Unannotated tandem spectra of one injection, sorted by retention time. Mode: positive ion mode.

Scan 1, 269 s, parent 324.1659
strong (>30%): 115.0772 152.0712 163.1076 165.1283 173.1205 174.1369 181.0244 223.1014 230.1219 261.1227 263.0731 283.1532 289.1491 294.1943 306.1767 307.1828 322.1511

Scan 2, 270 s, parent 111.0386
strong (>30%): 79.0197 90.5225 96.0070 98.5106 108.5176

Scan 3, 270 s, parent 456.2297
strong (>30%): 97.0970 163.0721 217.1377 288.0717 341.2191 397.2250 419.2792 437.2567 452.6756 454.2547 456.2247
medium (5-30%): 143.1072 163.1051 165.0199 244.0232 250.1165 285.1370 286.0979 299.1111 306.1384 327.1447 344.2001 366.2400 369.0569 379.2469 409.2447 413.1469 431.0186

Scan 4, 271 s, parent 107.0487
strong (>30%): 88.5042 107.0481

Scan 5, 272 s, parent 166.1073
strong (>30%): 107.0491 149.9409 150.0602 152.0613
medium (5-30%): 129.9382 151.0090 166.1079

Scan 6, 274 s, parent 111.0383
strong (>30%): 79.0201 88.0230 97.0273 99.0084

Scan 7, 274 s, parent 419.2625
strong (>30%): 87.0478 113.0939 114.0876 121.1018 123.0413 125.0940 135.0778 135.1217 143.1048 161.0625 167.0641 171.1044 171.1429 189.1104 209.1219 233.1566 288.1189 293.1823 352.1343 365.0234 365.2400 369.2363 379.2119 383.2526 385.2517 401.2480 417.2207 417.2787

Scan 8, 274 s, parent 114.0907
strong (>30%): 114.0908
weak (<5%): 109.0463

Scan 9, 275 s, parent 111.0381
strong (>30%): 87.0045 88.0271 92.9404 97.0258 100.0331 101.0442 108.0176
medium (5-30%): 97.9213 99.0104

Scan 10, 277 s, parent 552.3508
strong (>30%): 115.9573 135.0822 151.9778 209.1504 243.0115 260.2171 264.1571 290.2090 294.1086 335.1826 377.1972 467.3032 499.3167 527.0056 550.4398 552.3590
medium (5-30%): 137.0580 184.0727 262.2188 291.2006 308.2222 337.1253 359.2198 370.1800 509.2407 509.3797 536.3384 549.2837

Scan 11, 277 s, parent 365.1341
strong (>30%): 90.9749 101.0582 125.0316 151.0943 153.1023 156.8716 175.0744 198.0461 224.0016 252.8019 265.1014 273.0877 288.1151 297.0856 302.0852 321.0351 363.1832 363.2135 365.1313
medium (5-30%): 250.1821

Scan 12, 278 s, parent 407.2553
strong (>30%): 407.2524
medium (5-30%): 107.0850 139.0504 140.0498 149.1336 161.0901 191.1054 223.1129 230.1457 237.1008 237.1498 238.1642 242.1507 295.2348 313.0954 333.1984 344.1848 348.0535 349.2042 363.2817 364.8825 375.1113 386.0946 387.2204 390.2424 404.9242 405.2243 405.2502

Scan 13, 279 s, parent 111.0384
strong (>30%): 88.0228 92.9423 100.0376 102.0358

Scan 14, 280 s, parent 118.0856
strong (>30%): 118.0852
weak (<5%): 98.5085

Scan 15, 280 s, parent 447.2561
strong (>30%): 83.0893 120.9924 125.0939 153.1368 167.0999 171.0965 175.1271 179.0982 182.9148 189.1592 203.1251 227.1291 239.1286 241.1341 245.1435 248.1268 253.1467 255.1528 259.1518 281.1793 291.1602 385.2475 387.2166 416.2434 427.2417 429.2905 430.2384 431.2493

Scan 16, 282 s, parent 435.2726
strong (>30%): 97.0616 120.0888 149.0269 154.0806 171.1043 186.0308 205.1620 245.1454 260.8431 267.1578 281.1461 309.9728 323.1226 358.9037 365.2360 377.2439 391.1661 397.2169 399.1011 403.2501 415.2303 417.2663 433.2560 433.3161 435.2677
medium (5-30%): 194.8420 210.0716 433.2139

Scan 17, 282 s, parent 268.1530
strong (>30%): 96.0790 97.0264 97.0695 131.0851 135.0385 149.0585 162.0429 177.0512 205.1221 219.0605 237.1041 250.9407 251.1202 266.2433
medium (5-30%): 249.1081

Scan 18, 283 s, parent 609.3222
strong (>30%): 95.0858 181.1474 195.1391 214.1424 215.1384 220.1270 251.1486 263.0116 273.0420 276.2079 277.1040 277.9485 290.2080 308.9097 318.0185 362.1878 363.0017 365.1525 391.2015 401.1928 413.2234 435.2384 523.1023 545.2939 586.5016 595.2724 606.4217 607.3260

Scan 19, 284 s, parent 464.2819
strong (>30%): 123.1141 133.0659 135.0801 141.0905 149.0561 156.0760 163.1075 203.1368 204.0928 225.0087 227.1233 237.0307 241.1404 245.1382 248.1364 253.0868 259.1570 271.1434 295.9289 321.1495 325.9483 353.2132 405.2327 405.2607 416.2113 427.2502 435.1638 449.2896

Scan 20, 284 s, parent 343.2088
strong (>30%): 240.2315
medium (5-30%): 105.0337 124.0400 133.0797 138.0608 151.0725 163.0669 186.9213 196.1373 213.1602 218.1171 239.1442 240.0889 241.2357 242.2345 254.1505 261.0744 273.0716 291.2012 293.2266 308.9098 312.1713 325.3170 327.2021
weak (<5%): 164.0636 242.9250

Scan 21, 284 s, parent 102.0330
strong (>30%): 79.0161 88.0216 91.0262
medium (5-30%): 97.0284

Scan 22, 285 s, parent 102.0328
strong (>30%): 79.0161 88.0243 97.0259 100.0322

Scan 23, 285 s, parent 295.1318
strong (>30%): 151.0774 165.0723 183.0900 211.0723 212.0809 255.2229 277.2133
medium (5-30%): 87.0422 97.0636 128.0439 160.0600 168.0548 171.1434 181.0672 184.1026 187.1198 211.1189 213.0036 229.9892 247.2072 270.8816 275.1946 279.2228 293.1075

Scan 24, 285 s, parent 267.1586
strong (>30%): 117.0927 149.1290 150.0870 151.1092 198.0967 201.0906 230.0012 231.1392 232.0620 233.1535 249.0674 251.2022 267.1563
medium (5-30%): 223.1161 251.1581

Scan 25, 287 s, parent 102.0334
strong (>30%): 79.0182 88.0232 97.0298
medium (5-30%): 97.1184

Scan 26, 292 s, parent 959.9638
strong (>30%): 201.0735 219.0751 227.1427 232.0860 289.1589 357.1431 357.2032 362.1876 369.2054 378.1979 394.0177 409.2683 427.1636 447.2982 487.2808 497.1780 543.0675 550.1788 583.1647 664.3905 723.9727 740.6766 745.3966 825.8713 851.6178 896.7081 956.5010 957.8049

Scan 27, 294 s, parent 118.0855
strong (>30%): 118.0862
medium (5-30%): 118.1209 118.5664

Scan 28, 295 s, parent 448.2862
strong (>30%): 97.1027 107.0458 133.0657 140.0649 151.0747 171.1041 176.0990 177.0791 225.1575 227.1288 251.0916 263.1016 275.1183 282.1432 284.9317 321.1348 334.1751 335.1879 361.1590 389.9673 391.2089 407.2355 413.2567 413.3128 430.2422 432.2568 433.2038 445.2024

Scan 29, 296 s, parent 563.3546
strong (>30%): 125.0960 143.0998 171.0911 171.1093 176.0489 198.1020 209.0957 237.1129 265.1305 277.1765 277.2129 311.1425 316.2267 363.2209 373.2345 388.1401 412.0477 412.2899 419.2417 447.2391 500.9971 530.2827 545.3568 548.3381 560.3342 561.3445 561.4171 563.3566

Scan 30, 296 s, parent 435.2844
strong (>30%): 139.0459 435.2858
medium (5-30%): 109.1001 121.0383 124.1285 125.0961 125.1450 133.1025 183.0950 189.1127 219.0604 221.1456 223.2139 278.1936 279.2159 286.1714 286.2152 291.1907 297.1644 357.1881 377.2127 398.2672 399.1723 416.2270 417.2660 430.9189 433.2186 433.2559

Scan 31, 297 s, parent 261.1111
strong (>30%): 261.1073
medium (5-30%): 113.1044 135.1169 187.0733 218.0376
weak (<5%): 150.8648 217.2634 227.1577

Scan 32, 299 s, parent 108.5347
strong (>30%): 87.0024 97.5137 98.0138 98.5121

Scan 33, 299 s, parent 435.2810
strong (>30%): 139.0501 435.2868
medium (5-30%): 115.0707 121.0380 139.1208 140.0509 141.1268 146.9736 153.0901 157.0834 175.0903 209.1160 249.1393 250.9437 278.8340 280.2367 303.1747 307.1266 308.8152 357.3611 368.8465 373.2042 405.2485 417.2768 418.2169 419.2828 433.2332 433.2690

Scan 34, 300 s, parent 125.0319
strong (>30%): 102.0278 125.0326

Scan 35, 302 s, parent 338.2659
strong (>30%): 113.9623 140.0768 189.0416 199.1499 214.9633 234.9172 241.1865 243.1386 245.0985 270.9827 277.1832 284.1773 284.8547 294.0472 315.2343 324.1093 338.2615
medium (5-30%): 140.8802 215.0187
weak (<5%): 95.9289

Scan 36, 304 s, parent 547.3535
strong (>30%): 105.0763 167.0818 182.0741 195.0999 197.9761 209.1101 221.1543 246.1453 251.0916 261.1897 266.0798 266.1479 279.2257 331.0101 343.1675 346.9453 357.2296 397.1728 409.2640 466.3409 475.1052 492.4240 501.3221 509.3123 526.9964 527.4848 544.3513 547.3582

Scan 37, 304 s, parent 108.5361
strong (>30%): 89.9501 90.9522 94.2269 96.0107 97.4772 98.5104
medium (5-30%): 97.7168

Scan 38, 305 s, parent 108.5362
strong (>30%): 96.0058 97.5149 98.5164 103.0283
medium (5-30%): 97.7385 98.7553 98.9411

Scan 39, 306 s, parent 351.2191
strong (>30%): 351.2224
medium (5-30%): 122.9596 144.9919 151.0504 155.1013 169.0560 171.0392 173.1150 220.1888 236.1192 240.1071 301.6811 308.8885 333.1984 334.2043 334.9753

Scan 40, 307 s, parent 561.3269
strong (>30%): 97.0596 137.0953 139.0763 143.1046 157.0883 194.1238 228.1505 231.0816 231.1228 278.1903 285.1635 289.1758 293.1718 293.2195 303.2335 355.2134 368.2433 369.2206 374.2148 387.1970 401.2364 422.2146 509.4203 528.2935 544.3190 545.2981 547.3008 559.3130

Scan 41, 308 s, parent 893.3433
strong (>30%): 133.1209 137.0557 138.0583 177.0498 178.0550 218.0641 263.1662 330.2439 339.2056 381.0332 381.1773 399.2120 404.1845 437.1189 439.1787 457.2206 477.1833 493.2849 523.2019 555.2591 562.8739 575.2751 577.3798 637.3290 663.2585 787.0050 816.3920 830.2017

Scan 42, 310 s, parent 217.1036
strong (>30%): 82.9477 111.0399 173.0733 217.1029
medium (5-30%): 87.0477 171.1147 183.1004 193.0728

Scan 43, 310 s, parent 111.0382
strong (>30%): 77.9980 88.0317 97.0261 97.1184 99.0123 100.0313

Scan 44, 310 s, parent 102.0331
strong (>30%): 79.0125 84.9736 88.0212 89.0362 97.0283 100.0306
medium (5-30%): 88.0988 91.0527 97.0792

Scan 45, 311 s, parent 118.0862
strong (>30%): 118.0844
medium (5-30%): 100.0257 102.1966
weak (<5%): 115.5852

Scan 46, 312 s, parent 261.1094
strong (>30%): 90.9768 217.0114 219.9882 243.1448 261.1065
medium (5-30%): 217.0993 245.2137

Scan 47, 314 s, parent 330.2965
strong (>30%): 113.1001 129.0670 133.1030 145.1020 149.0592 212.1163 215.0798 264.2687 276.2737 294.2708 295.9832 330.2979
medium (5-30%): 91.0583 129.0829 141.1257 149.0996 155.1037 173.0940 181.1177 185.1206 201.1523 228.2285 277.2162 278.2234 279.0264 279.2190 282.9285 295.3064

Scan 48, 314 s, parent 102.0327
strong (>30%): 79.0213 88.0241 97.0280

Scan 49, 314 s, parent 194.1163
strong (>30%): 101.0562 194.1178

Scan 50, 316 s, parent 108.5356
strong (>30%): 77.9856 82.0325 87.0087 88.0074 89.9671 98.0138
medium (5-30%): 96.0068

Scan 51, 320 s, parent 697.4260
strong (>30%): 479.1661 509.3191 697.4290
medium (5-30%): 165.1195 180.1054 191.0644 227.1220 232.1438 255.1086 283.1966 285.1873 286.2760 329.2118 367.1040 387.2600 392.2758 421.1985 433.2749 447.2483 484.8707 493.2898 513.0933 513.1833 606.2554 626.3313 635.3589 679.4432 680.3555

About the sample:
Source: Homo sapiens
MS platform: maXis
Time: week 8.5
Treatment: personal products resumed
Method: C18 positive ESI, maXis Q-TOF
Clinical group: healthy
Material: skin swab, Foot
Data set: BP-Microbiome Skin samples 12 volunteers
